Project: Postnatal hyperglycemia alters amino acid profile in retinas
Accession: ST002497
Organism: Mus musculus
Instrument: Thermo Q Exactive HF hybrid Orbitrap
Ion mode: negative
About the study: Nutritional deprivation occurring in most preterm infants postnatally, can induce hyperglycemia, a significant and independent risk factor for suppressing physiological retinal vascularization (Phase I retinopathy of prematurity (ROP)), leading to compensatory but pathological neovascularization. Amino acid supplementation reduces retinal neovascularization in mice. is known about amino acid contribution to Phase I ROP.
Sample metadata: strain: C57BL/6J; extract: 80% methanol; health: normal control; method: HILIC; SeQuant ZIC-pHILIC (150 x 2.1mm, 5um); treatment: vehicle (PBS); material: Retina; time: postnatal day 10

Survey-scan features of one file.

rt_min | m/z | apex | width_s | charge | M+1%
10.86 | 345.1047 | 3.5e4 | 12 | - | -
10.86 | 94.9960 | 3.1e4 | 43 | - | -
10.86 | 448.1934 | 2.7e4 | 12 | - | -
10.86 | 78.9578 | 2.4e4 | 16 | - | -
10.86 | 249.1198 | 2.1e4 | 15 | - | -
10.86 | 122.0568 | 1.8e4 | 12 | - | -
10.89 | 197.0210 | 1.4e5 | 13 | - | -
10.89 | 304.0782 | 1.3e5 | 18 | - | -
10.89 | 337.0895 | 6.3e4 | 13 | - | -
10.89 | 309.1313 | 2.8e4 | 7 | - | -
10.89 | 87.9937 | 2.4e4 | 19 | - | -
10.89 | 241.0713 | 2.2e4 | 15 | - | -
10.89 | 72.0078 | 2.1e4 | 18 | - | -
10.89 | 649.3043 | 1.9e4 | 13 | - | -
10.89 | 242.0792 | 1.7e4 | 10 | - | -
10.91 | 256.0950 | 1.5e5 | 15 | 1 | 9
10.91 | 355.1001 | 5.5e4 | 15 | - | -
10.91 | 89.0447 | 4.4e4 | 15 | - | -
10.91 | 155.0580 | 3.9e4 | 13 | - | -
10.91 | 93.0446 | 3.4e4 | 17 | - | -
10.91 | 226.0478 | 3.1e4 | 13 | - | -
10.91 | 518.2340 | 2.7e4 | 13 | - | -
10.91 | 88.0692 | 2.6e4 | 16 | - | -
10.91 | 153.0463 | 2.5e4 | 17 | - | -
10.91 | 196.8657 | 2.3e4 | 25 | - | -
10.91 | 307.0666 | 2.1e4 | 12 | - | -
10.94 | 218.0662 | 7.9e4 | 14 | - | -
10.94 | 357.0459 | 4.3e4 | 20 | - | -
10.94 | 162.0688 | 3.8e4 | 13 | - | -
10.94 | 285.1312 | 3.2e4 | 9 | - | -
10.94 | 88.0092 | 3.1e4 | 16 | - | -
10.94 | 222.8583 | 2.9e4 | 10 | - | -
10.94 | 416.2007 | 2.7e4 | 12 | - | -
10.94 | 124.9997 | 2.4e4 | 15 | - | -
10.94 | 110.0710 | 2.3e4 | 16 | - | -
10.94 | 261.2066 | 1.9e4 | 10 | - | -
10.94 | 88.0294 | 1.8e4 | 12 | - | -
10.94 | 84.0089 | 1.8e4 | 10 | - | -
10.94 | 137.0343 | 1.8e4 | 9 | - | -
10.96 | 114.9350 | 1.5e5 | 44 | - | -
10.96 | 186.0186 | 7.4e4 | 18 | - | -
10.96 | 322.0887 | 6.9e4 | 19 | - | -
10.96 | 116.9333 | 6.4e4 | 49 | - | -
10.96 | 262.1284 | 6.0e4 | 12 | - | -
10.96 | 793.1719 | 5.7e4 | 12 | - | -
10.96 | 93.0177 | 4.9e4 | 37 | - | -
10.96 | 222.8618 | 4.7e4 | 9 | - | -
10.96 | 164.9794 | 4.7e4 | 12 | - | -
10.96 | 785.4100 | 4.5e4 | 12 | - | -
10.96 | 154.0266 | 3.3e4 | 15 | - | -
10.96 | 89.0575 | 1.6e4 | 15 | - | -
10.96 | 414.1826 | 1.6e4 | 15 | - | -
10.98 | 523.2704 | 1.5e5 | 10 | - | -
10.98 | 97.0269 | 1.3e5 | 13 | - | -
10.98 | 241.0112 | 1.3e5 | 17 | - | -
10.98 | 214.0437 | 1.1e5 | 19 | - | -
10.98 | 654.3403 | 9.1e4 | 12 | 1 | 23
10.98 | 540.0537 | 6.2e4 | 16 | - | -
10.98 | 131.0449 | 4.8e4 | 18 | - | -
10.98 | 94.9627 | 3.3e4 | 39 | - | -
10.98 | 357.0269 | 3.1e4 | 7 | - | -
10.98 | 299.0780 | 2.5e4 | 9 | - | -
10.98 | 191.0380 | 2.5e4 | 32 | - | -
10.98 | 173.0445 | 2.4e4 | 15 | - | -
10.98 | 393.1977 | 2.0e4 | 9 | - | -
11.01 | 89.0362 | 1.1e5 | 16 | - | -
11.01 | 321.1046 | 5.7e4 | 14 | - | -
11.01 | 120.0112 | 5.0e4 | 18 | - | -
11.01 | 300.1197 | 4.3e4 | 17 | - | -
11.01 | 443.1402 | 2.0e4 | 21 | - | -
11.01 | 94.0286 | 1.8e4 | 39 | - | -
11.03 | 349.0408 | 7.8e4 | 12 | - | -
11.03 | 432.1269 | 3.1e4 | 15 | - | -
11.03 | 133.8859 | 2.0e4 | 21 | - | -
11.03 | 112.0391 | 1.8e4 | 32 | - | -
11.06 | 175.1496 | 1.4e5 | 8 | - | -
11.06 | 88.0842 | 7.3e4 | 12 | - | -
11.06 | 386.1459 | 7.3e4 | 10 | - | -
11.06 | 437.1634 | 6.8e4 | 10 | - | -
11.06 | 568.2329 | 6.6e4 | 9 | - | -
11.06 | 130.1418 | 4.3e4 | 13 | - | -
11.06 | 95.9748 | 3.0e4 | 16 | - | -
11.06 | 366.0671 | 2.5e4 | 7 | - | -
11.06 | 88.9867 | 1.6e4 | 18 | - | -
11.08 | 102.0184 | 8.1e4 | 46 | - | -
11.08 | 174.9396 | 5.7e4 | 10 | - | -
11.08 | 255.0762 | 5.6e4 | 13 | - | -
11.08 | 121.0394 | 4.9e4 | 19 | - | -
11.08 | 470.0605 | 4.5e4 | 19 | - | -
11.11 | 215.1142 | 8.9e4 | 13 | - | -
11.11 | 373.0385 | 7.7e4 | 9 | - | -
11.11 | 350.9361 | 7.1e4 | 10 | - | -
11.11 | 279.3420 | 3.1e4 | 16 | - | -
11.11 | 157.1302 | 2.2e4 | 15 | - | -
11.11 | 247.0386 | 2.1e4 | 12 | - | -
11.11 | 91.0385 | 2.1e4 | 15 | - | -
11.11 | 91.0050 | 1.6e4 | 41 | - | -
11.14 | 125.0166 | 1.0e5 | 17 | - | -
11.14 | 113.0232 | 1.0e5 | 12 | - | -
11.14 | 277.0583 | 5.8e4 | 11 | - | -
11.14 | 511.1610 | 4.1e4 | 7 | - | -
11.14 | 72.9918 | 2.6e4 | 6 | - | -
11.16 | 350.0487 | 1.4e5 | 11 | - | -
11.16 | 322.0208 | 1.3e5 | 11 | - | -
11.16 | 253.0016 | 8.7e4 | 18 | - | -
11.16 | 228.0805 | 6.6e4 | 15 | - | -
11.16 | 233.1539 | 2.4e4 | 34 | - | -
11.18 | 249.0545 | 1.1e5 | 17 | - | -
11.18 | 299.0312 | 7.0e4 | 14 | - | -
11.18 | 505.1059 | 5.7e4 | 9 | - | -
11.18 | 96.9835 | 2.5e4 | 22 | - | -
11.21 | 201.0202 | 1.0e5 | 20 | - | -
11.21 | 630.1201 | 3.4e4 | 6 | - | -
11.21 | 99.0439 | 2.6e4 | 12 | - | -
11.23 | 364.0883 | 8.9e4 | 12 | - | -
11.23 | 365.1348 | 6.8e4 | 21 | - | -
11.23 | 675.0832 | 4.8e4 | 8 | - | -
11.23 | 628.5167 | 3.9e4 | 17 | - | -
11.23 | 88.3853 | 3.5e4 | 22 | - | -
11.23 | 94.9964 | 2.2e4 | 22 | - | -
11.26 | 550.0689 | 1.1e5 | 9 | - | -
11.26 | 371.0827 | 9.4e4 | 20 | - | -
11.26 | 231.0615 | 8.4e4 | 15 | - | -
11.26 | 300.1325 | 3.5e4 | 10 | - | -
11.29 | 222.8636 | 9.6e4 | 23 | - | -
11.31 | 186.9994 | 4.8e4 | 29 | - | -
11.31 | 482.1082 | 4.2e4 | 11 | - | -
11.31 | 144.0766 | 4.0e4 | 14 | - | -
11.31 | 115.4433 | 3.7e4 | 37 | - | -
11.31 | 88.3867 | 3.2e4 | 21 | - | -
11.31 | 78.2937 | 2.9e4 | 39 | - | -
11.34 | 293.0115 | 1.4e5 | 15 | - | -
11.34 | 521.0332 | 1.2e5 | 15 | - | -
11.34 | 396.0182 | 7.9e4 | 13 | - | -
11.34 | 379.0685 | 7.3e4 | 18 | - | -
11.34 | 628.5235 | 5.4e4 | 16 | - | -
11.34 | 353.5457 | 4.6e4 | 21 | - | -
11.34 | 279.0762 | 4.1e4 | 27 | - | -
11.34 | 157.1310 | 3.9e4 | 25 | - | -
11.34 | 278.0016 | 3.6e4 | 25 | - | -
11.34 | 115.4429 | 3.5e4 | 39 | - | -
11.34 | 69.8365 | 2.4e4 | 19 | - | -
11.37 | 106.9796 | 1.4e5 | 18 | - | -
11.37 | 556.1059 | 1.3e5 | 15 | - | -
11.37 | 278.9980 | 1.2e5 | 24 | - | -
11.37 | 793.0715 | 1.0e5 | 9 | - | -
11.37 | 128.0061 | 9.8e4 | 13 | - | -
11.37 | 207.9888 | 9.6e4 | 27 | - | -
11.37 | 253.0130 | 8.1e4 | 12 | - | -
11.37 | 298.0233 | 7.7e4 | 15 | - | -
11.37 | 250.0179 | 7.3e4 | 12 | - | -
11.37 | 905.0566 | 6.7e4 | 16 | - | -
11.37 | 95.9676 | 6.0e4 | 11 | - | -
11.37 | 272.0884 | 6.0e4 | 19 | - | -
11.37 | 461.7711 | 5.9e4 | 26 | - | -
11.37 | 279.3455 | 5.1e4 | 22 | - | -
11.37 | 226.2674 | 4.9e4 | 29 | - | -
11.37 | 353.5412 | 4.4e4 | 28 | - | -
11.37 | 133.8866 | 4.3e4 | 23 | - | -
11.37 | 335.0948 | 3.9e4 | 11 | - | -
11.37 | 197.9745 | 3.9e4 | 25 | - | -
11.37 | 100.5637 | 3.8e4 | 27 | - | -
11.37 | 186.9975 | 3.6e4 | 46 | - | -
11.37 | 306.1720 | 3.2e4 | 18 | - | -
11.37 | 69.8359 | 3.1e4 | 29 | - | -
11.37 | 305.9796 | 3.0e4 | 11 | - | -
11.37 | 91.0371 | 2.4e4 | 40 | - | -
11.40 | 81.9519 | 1.2e5 | 16 | - | -
11.40 | 217.0821 | 1.1e5 | 16 | - | -
11.40 | 261.0722 | 9.0e4 | 11 | - | -
11.40 | 520.1053 | 7.4e4 | 12 | - | -
11.40 | 101.0707 | 5.4e4 | 18 | - | -
11.40 | 124.3862 | 5.4e4 | 21 | - | -
11.40 | 806.1353 | 4.9e4 | 12 | - | -
11.40 | 253.0214 | 4.7e4 | 10 | - | -
11.40 | 200.0554 | 4.2e4 | 12 | - | -
11.40 | 420.0221 | 3.9e4 | 7 | - | -
11.40 | 79.9432 | 3.1e4 | 13 | - | -
11.44 | 314.0659 | 1.2e5 | 14 | - | -
11.44 | 124.1060 | 1.0e5 | 12 | - | -
11.44 | 204.0503 | 8.6e4 | 15 | - | -
11.44 | 681.1203 | 6.1e4 | 18 | - | -
11.44 | 874.6000 | 2.8e4 | 10 | - | -
11.44 | 294.0286 | 2.8e4 | 16 | - | -
11.44 | 256.2358 | 2.6e4 | 32 | - | -
11.46 | 222.8672 | 8.1e4 | 14 | - | -
11.46 | 557.1051 | 2.0e4 | 14 | - | -
11.48 | 292.0580 | 8.1e4 | 17 | - | -
11.48 | 226.2691 | 4.0e4 | 30 | - | -
11.48 | 905.0705 | 3.9e4 | 43 | - | -
11.48 | 81.0446 | 1.9e4 | 95 | - | -
11.51 | 167.0427 | 8.8e4 | 26 | - | -
11.53 | 215.0089 | 4.3e4 | 30 | - | -
11.53 | 123.6273 | 3.6e4 | 5 | - | -
11.53 | 109.0395 | 3.3e4 | 27 | - | -
11.53 | 322.0774 | 2.9e4 | 12 | - | -
11.55 | 214.0477 | 1.2e5 | 13 | - | -
11.55 | 382.1002 | 1.1e5 | 13 | - | -
11.55 | 94.9959 | 3.0e4 | 28 | - | -
11.55 | 297.9720 | 2.8e4 | 10 | - | -
11.55 | 229.0435 | 2.3e4 | 9 | - | -
11.57 | 338.0725 | 6.1e4 | 14 | - | -
11.57 | 273.0559 | 2.2e4 | 11 | - | -
11.57 | 96.9836 | 1.9e4 | 7 | - | -
11.61 | 286.0598 | 1.3e5 | 15 | - | -
11.61 | 146.1404 | 5.6e4 | 11 | - | -
11.61 | 258.0378 | 5.4e4 | 10 | - | -
11.61 | 337.0772 | 3.5e4 | 12 | - | -
11.61 | 302.0545 | 2.8e4 | 13 | - | -
11.61 | 235.9992 | 2.3e4 | 10 | - | -
11.61 | 173.0556 | 2.3e4 | 10 | - | -
11.61 | 91.0050 | 1.9e4 | 42 | - | -
11.63 | 152.0011 | 3.4e4 | 14 | - | -
11.63 | 146.1722 | 3.4e4 | 11 | - | -
11.63 | 94.9626 | 3.3e4 | 47 | - | -
11.66 | 293.0987 | 1.5e5 | 13 | - | -
11.66 | 174.0871 | 1.0e5 | 14 | - | -
11.66 | 202.0023 | 4.9e4 | 17 | - | -
11.66 | 151.0551 | 4.0e4 | 12 | - | -
11.66 | 169.0973 | 2.4e4 | 11 | - | -
11.66 | 153.0271 | 1.9e4 | 11 | - | -
11.68 | 174.1649 | 1.1e5 | 12 | - | -
11.68 | 113.0344 | 8.7e4 | 17 | - | -
11.68 | 454.1262 | 8.4e4 | 10 | - | -
11.68 | 173.9153 | 7.8e4 | 14 | - | -
11.68 | 102.0359 | 5.2e4 | 17 | - | -
11.68 | 222.8613 | 4.2e4 | 10 | - | -
11.68 | 328.1274 | 4.1e4 | 14 | - | -
11.68 | 192.0220 | 3.0e4 | 15 | - | -
11.68 | 155.0643 | 2.2e4 | 14 | - | -
11.68 | 135.0300 | 2.2e4 | 20 | - | -
11.68 | 68.9945 | 1.8e4 | 34 | - | -
11.68 | 130.0225 | 1.7e4 | 14 | - | -
11.71 | 476.1649 | 1.4e5 | 10 | 1 | 21
11.71 | 144.9743 | 6.0e4 | 19 | - | -
11.71 | 134.0480 | 3.5e4 | 10 | - | -
11.71 | 128.0599 | 3.1e4 | 13 | - | -
11.71 | 174.2052 | 3.1e4 | 17 | - | -
11.71 | 91.0285 | 2.9e4 | 11 | - | -
11.71 | 107.0653 | 2.5e4 | 14 | - | -
11.71 | 320.0617 | 2.4e4 | 18 | - | -
11.71 | 100.0392 | 2.4e4 | 23 | - | -
11.71 | 115.4437 | 1.9e4 | 26 | - | -
11.74 | 349.0885 | 1.3e5 | 13 | 1 | 12
11.74 | 96.9762 | 7.1e4 | 14 | - | -
11.74 | 247.0928 | 5.9e4 | 13 | - | -
11.74 | 314.1118 | 5.2e4 | 11 | - | -
11.74 | 343.0752 | 4.5e4 | 9 | - | -
11.74 | 96.9850 | 4.4e4 | 10 | - | -
11.74 | 366.0672 | 4.2e4 | 20 | - | -
11.74 | 482.1209 | 3.6e4 | 9 | - | -
11.74 | 226.0478 | 3.4e4 | 14 | - | -
11.74 | 123.9817 | 3.3e4 | 16 | - | -
11.74 | 504.1606 | 3.2e4 | 8 | - | -
11.74 | 262.9729 | 2.7e4 | 14 | - | -
11.74 | 159.0288 | 2.3e4 | 14 | - | -
11.74 | 218.0298 | 1.6e4 | 24 | - | -
11.74 | 114.9365 | 1.6e4 | 17 | - | -
11.74 | 118.9504 | 1.6e4 | 12 | - | -
11.74 | 89.0375 | 1.6e4 | 24 | - | -
11.76 | 107.0351 | 1.3e5 | 16 | - | -
11.76 | 154.0263 | 9.3e4 | 15 | - | -
11.76 | 357.1066 | 8.6e4 | 11 | - | -
11.76 | 351.0935 | 6.4e4 | 11 | - | -
11.76 | 196.0217 | 5.9e4 | 12 | - | -
11.76 | 243.0745 | 5.8e4 | 15 | - | -
11.76 | 173.9566 | 4.8e4 | 15 | - | -
11.76 | 173.9139 | 3.9e4 | 15 | - | -
11.76 | 659.2318 | 3.8e4 | 8 | - | -
11.76 | 145.9804 | 3.4e4 | 17 | - | -
11.76 | 228.0634 | 3.4e4 | 9 | - | -
11.76 | 103.0518 | 2.8e4 | 12 | - | -
11.76 | 353.5455 | 2.1e4 | 14 | - | -
11.79 | 427.1247 | 1.4e5 | 12 | 1 | 15
11.79 | 168.0422 | 8.6e4 | 15 | - | -
11.79 | 131.0337 | 6.6e4 | 27 | - | -
11.79 | 123.9919 | 5.5e4 | 9 | - | -
11.79 | 181.0130 | 4.5e4 | 18 | - | -
11.79 | 365.1243 | 4.5e4 | 9 | - | -
11.79 | 241.0112 | 4.4e4 | 20 | - | -
11.79 | 245.0558 | 3.7e4 | 12 | - | -
11.79 | 512.1779 | 3.3e4 | 8 | - | -
11.79 | 98.9726 | 3.2e4 | 12 | - | -
11.79 | 133.8871 | 2.3e4 | 16 | - | -
11.79 | 266.0407 | 1.9e4 | 10 | - | -
11.81 | 132.0006 | 1.0e5 | 12 | - | -
11.81 | 280.0352 | 7.4e4 | 12 | - | -
11.81 | 283.1043 | 3.8e4 | 12 | - | -
11.81 | 116.9273 | 2.1e4 | 10 | - | -
11.84 | 125.8990 | 8.0e4 | 84 | - | -
11.84 | 174.1652 | 6.6e4 | 6 | - | -
11.84 | 243.9887 | 5.3e4 | 15 | - | -
11.84 | 96.9514 | 4.2e4 | 10 | - | -
11.84 | 102.0365 | 4.1e4 | 12 | - | -
11.84 | 329.0597 | 4.0e4 | 9 | - | -
11.84 | 462.1496 | 2.4e4 | 7 | - | -
11.84 | 281.2481 | 1.9e4 | 23 | - | -
11.86 | 96.9761 | 7.4e4 | 7 | - | -
11.86 | 301.0649 | 6.7e4 | 9 | - | -
11.86 | 150.0330 | 5.4e4 | 15 | - | -
11.86 | 180.9510 | 2.6e4 | 13 | - | -
11.86 | 142.0497 | 2.3e4 | 20 | - | -
11.86 | 279.0828 | 1.9e4 | 7 | - | -
11.88 | 132.1112 | 4.5e4 | 15 | - | -
11.88 | 131.9459 | 4.2e4 | 13 | - | -
11.88 | 343.1269 | 2.1e4 | 9 | - | -
11.88 | 272.0537 | 1.8e4 | 12 | - | -
11.88 | 137.1032 | 1.7e4 | 20 | - | -
11.88 | 320.1063 | 1.7e4 | 7 | - | -
11.91 | 247.0387 | 7.6e4 | 19 | - | -
11.91 | 448.1336 | 5.7e4 | 10 | 1 | 16
11.91 | 343.0908 | 4.7e4 | 15 | - | -
11.91 | 264.1085 | 4.5e4 | 13 | - | -
11.91 | 216.0118 | 3.9e4 | 14 | - | -
11.91 | 337.0776 | 3.9e4 | 12 | - | -
11.91 | 88.0542 | 3.3e4 | 16 | - | -
11.91 | 257.0443 | 2.7e4 | 12 | - | -
11.91 | 631.1998 | 2.3e4 | 6 | - | -
11.91 | 354.0719 | 2.0e4 | 13 | - | -
11.91 | 292.0597 | 1.9e4 | 13 | - | -
11.91 | 161.0556 | 1.8e4 | 16 | - | -
11.93 | 92.0463 | 9.2e4 | 13 | - | -
11.93 | 116.0705 | 4.8e4 | 53 | - | -
11.93 | 346.0547 | 4.8e4 | 15 | - | -
11.93 | 279.0264 | 4.6e4 | 16 | - | -
11.93 | 136.0359 | 4.2e4 | 14 | - | -
11.93 | 470.1153 | 2.2e4 | 7 | - | -
11.93 | 139.0438 | 1.9e4 | 12 | - | -
11.93 | 136.0425 | 1.8e4 | 12 | - | -
11.93 | 131.6123 | 1.7e4 | 9 | - | -
11.93 | 196.8658 | 1.7e4 | 16 | - | -
11.93 | 191.0549 | 1.7e4 | 17 | - | -
11.96 | 290.0335 | 5.6e4 | 14 | - | -
11.96 | 308.0619 | 5.0e4 | 13 | - | -
11.96 | 358.1365 | 4.2e4 | 10 | - | -
11.96 | 187.9866 | 4.1e4 | 14 | - | -
11.96 | 267.0717 | 2.9e4 | 16 | - | -
11.96 | 257.0901 | 2.2e4 | 10 | - | -
11.96 | 117.0545 | 1.6e4 | 16 | - | -
11.98 | 206.0119 | 9.9e4 | 13 | - | -
11.98 | 162.0219 | 9.2e4 | 15 | - | -
11.98 | 71.0126 | 6.2e4 | 20 | - | -
11.98 | 74.0119 | 4.0e4 | 9 | - | -
11.98 | 326.0255 | 3.6e4 | 12 | - | -
11.98 | 94.9626 | 3.3e4 | 25 | - | -
11.98 | 350.1136 | 3.3e4 | 12 | - | -
11.98 | 397.1136 | 3.2e4 | 10 | - | -
11.98 | 170.9647 | 3.0e4 | 10 | - | -
11.98 | 186.0397 | 2.5e4 | 9 | - | -
11.98 | 261.0721 | 2.5e4 | 13 | - | -
11.98 | 440.1547 | 2.4e4 | 9 | - | -
11.98 | 170.9959 | 2.4e4 | 31 | - | -
11.98 | 321.1299 | 2.3e4 | 10 | - | -
11.98 | 269.0888 | 1.7e4 | 10 | - | -
11.98 | 442.0686 | 1.7e4 | 7 | - | -
11.98 | 228.9481 | 1.6e4 | 10 | - | -
12.01 | 372.1143 | 8.9e4 | 14 | - | -
12.01 | 194.0119 | 6.7e4 | 12 | - | -
12.01 | 347.0857 | 5.6e4 | 12 | - | -
12.01 | 174.0160 | 5.6e4 | 19 | - | -
12.01 | 369.0677 | 4.6e4 | 14 | - | -
12.01 | 474.1461 | 3.9e4 | 11 | - | -
12.01 | 504.0771 | 3.7e4 | 11 | - | -
12.01 | 384.0311 | 3.7e4 | 10 | - | -
12.01 | 296.0206 | 3.2e4 | 12 | - | -
12.01 | 308.0982 | 2.9e4 | 14 | - | -
12.01 | 309.0540 | 2.6e4 | 7 | - | -
12.01 | 354.0260 | 2.6e4 | 11 | - | -
12.01 | 208.0170 | 2.2e4 | 23 | - | -
12.01 | 313.0036 | 2.1e4 | 45 | - | -
12.01 | 119.0337 | 2.1e4 | 49 | - | -
12.01 | 72.0078 | 2.1e4 | 23 | - | -
12.01 | 309.0312 | 1.9e4 | 12 | - | -
12.01 | 91.0385 | 1.7e4 | 20 | - | -
12.01 | 433.0861 | 1.5e4 | 19 | - | -
12.03 | 323.0550 | 8.1e4 | 14 | - | -
12.03 | 248.9831 | 7.9e4 | 11 | - | -
12.03 | 401.0252 | 4.8e4 | 9 | - | -
12.03 | 386.0622 | 4.1e4 | 11 | - | -
12.03 | 74.0348 | 3.5e4 | 14 | - | -
12.03 | 171.0452 | 3.1e4 | 6 | - | -
12.03 | 306.9889 | 3.0e4 | 14 | - | -
12.03 | 88.9868 | 2.3e4 | 29 | - | -
12.03 | 202.0346 | 2.2e4 | 16 | - | -
12.03 | 278.0512 | 2.0e4 | 14 | - | -
12.03 | 294.0286 | 1.9e4 | 27 | - | -
12.03 | 459.0308 | 1.9e4 | 10 | - | -
12.06 | 363.0334 | 5.2e4 | 14 | 1 | 34
12.06 | 211.0005 | 4.9e4 | 16 | - | -
12.06 | 305.9950 | 4.4e4 | 14 | - | -
12.06 | 343.0196 | 3.8e4 | 10 | - | -
12.06 | 77.0272 | 3.4e4 | 16 | - | -
12.06 | 94.9962 | 3.1e4 | 19 | - | -
12.06 | 444.0675 | 3.0e4 | 11 | - | -
12.06 | 217.0822 | 2.6e4 | 10 | - | -
12.06 | 112.0602 | 2.3e4 | 20 | - | -
12.06 | 116.0453 | 2.3e4 | 11 | - | -
12.06 | 104.0530 | 2.2e4 | 7 | - | -
12.06 | 194.0037 | 2.0e4 | 17 | - | -
12.08 | 223.0451 | 2.4e4 | 26 | - | -
